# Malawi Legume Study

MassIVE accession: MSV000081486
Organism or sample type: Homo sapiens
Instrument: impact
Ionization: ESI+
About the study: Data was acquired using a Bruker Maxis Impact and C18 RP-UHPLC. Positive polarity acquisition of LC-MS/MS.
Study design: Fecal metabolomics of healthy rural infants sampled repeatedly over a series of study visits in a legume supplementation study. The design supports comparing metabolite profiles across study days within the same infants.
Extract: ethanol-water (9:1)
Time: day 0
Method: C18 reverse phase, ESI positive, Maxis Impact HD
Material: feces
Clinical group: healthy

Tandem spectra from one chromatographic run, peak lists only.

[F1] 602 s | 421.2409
# m/e	Rel. Int.
135.0000	306
146.9791	341
148.9676	306
158.9523	235
216.9168	681
221.0506	729
226.9251	235
286.9901	317
290.9550	294
321.1398	999
322.1476	247
352.0327	306
357.1198	270
362.2297	247
405.3784	235
419.1915	247
419.2462	282
419.2832	482

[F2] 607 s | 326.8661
# m/e	Rel. Int.
90.9775	999
108.9899	48
129.0101	56
158.9295	44
158.9621	389
169.0993	37
190.9640	36
192.9965	40
220.8693	31
259.0963	42
262.8938	50
279.9061	61
283.0894	48
325.2698	33

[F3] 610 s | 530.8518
# m/e	Rel. Int.
90.9781	258
97.0750	58
101.0727	68
158.9647	419
159.9603	52
176.0050	52
176.9675	54
180.1091	87
226.9487	999
246.9752	58
323.0444	52
351.1118	54
362.9403	72
362.9955	52
385.2468	46
396.9574	46
527.4186	50
529.3445	77

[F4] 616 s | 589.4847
# m/e	Rel. Int.
106.9684	87
151.0353	119
158.9609	68
173.1022	81
183.0615	77
211.0892	71
216.9275	177
226.9572	106
229.0809	84
230.2413	81
282.2893	68
314.0242	81
373.1175	74
386.9781	142
420.8754	87
587.3956	68
587.5484	999
589.4823	760

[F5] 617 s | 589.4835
# m/e	Rel. Int.
101.0608	66
184.8867	74
252.8838	88
336.9212	135
388.8464	91
421.2516	72
423.1291	74
429.1768	96
455.0418	83
455.1558	72
455.3105	88
586.5920	72
587.1298	69
587.4088	72
587.4898	69
587.5467	636
587.5953	146
589.4782	999

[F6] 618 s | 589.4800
# m/e	Rel. Int.
140.0509	100
148.9827	71
184.8932	83
200.9502	56
217.1091	59
247.0893	56
284.9119	73
305.0635	78
309.1403	66
317.1653	64
451.1591	59
454.9894	81
455.0451	64
558.0185	64
571.0494	64
587.2194	59
587.5518	999
589.4772	364

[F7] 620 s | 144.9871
# m/e	Rel. Int.
121.9653	999
122.9667	49
123.9659	56
131.9608	116

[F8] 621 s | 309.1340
# m/e	Rel. Int.
119.9375	433
123.0231	999
139.0375	433
143.0812	333
152.9661	416
172.9517	283
195.9758	349
220.9744	300
265.0577	300
283.1618	599
307.1142	366
307.1669	932
307.2653	400

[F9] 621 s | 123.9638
# m/e	Rel. Int.
81.9931	69
83.0614	398
123.9653	999

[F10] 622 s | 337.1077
# m/e	Rel. Int.
83.0240	52
107.0908	87
169.0969	85
170.0364	60
185.1149	40
191.8127	62
293.9815	77
337.1032	999

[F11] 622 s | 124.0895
# m/e	Rel. Int.
84.0562	10
107.0625	19
108.0665	8
124.0867	999

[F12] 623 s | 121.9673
# m/e	Rel. Int.
118.0154	62
121.9667	999

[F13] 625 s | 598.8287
# m/e	Rel. Int.
90.9760	114
158.9622	247
202.8604	79
226.9489	999
259.0925	102
266.2761	94
282.2775	179
287.0640	85
294.9328	187
300.2843	287
348.9733	85
361.0149	82
362.9317	358
430.9118	153
504.9289	150
581.4282	91
596.5853	295
597.3088	125

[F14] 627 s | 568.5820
# m/e	Rel. Int.
90.9774	177
158.9663	344
226.9481	412
236.2407	186
252.2615	164
264.2647	999
265.2696	394
282.2449	112
282.2765	646
283.2803	147
300.2928	305
362.9207	331
430.9156	287
548.4592	107
548.5360	883
549.5337	289
550.5510	96
566.5688	162

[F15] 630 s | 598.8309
# m/e	Rel. Int.
90.9786	400
158.9636	339
191.0125	82
226.9486	999
282.2728	162
294.9444	128
300.3107	147
311.3064	150
331.0024	98
339.0049	92
339.1509	82
340.3557	113
362.9252	480
398.9601	119
430.9186	104
465.2195	89
596.5981	354
596.8823	79

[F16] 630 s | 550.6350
# m/e	Rel. Int.
226.9454	530
244.9952	310
282.2754	230
298.3451	999
299.3499	350
300.3579	220
311.9281	220
353.1886	360
383.0050	260
384.9779	450
414.2236	340
420.9728	230
450.1223	290
482.9682	290
510.9849	310
538.7643	250
548.6082	250
549.1151	260

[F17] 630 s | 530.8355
# m/e	Rel. Int.
90.9776	335
120.9873	55
158.9626	201
166.0996	60
190.8776	55
190.9644	98
226.9467	999
238.1188	73
269.9470	75
295.9400	55
297.0061	65
324.9748	55
326.8619	70
326.9387	65
337.0132	83
347.0201	60
362.9282	91
404.7195	68

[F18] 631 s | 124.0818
# m/e	Rel. Int.
83.0632	838
106.0776	838
122.0243	999
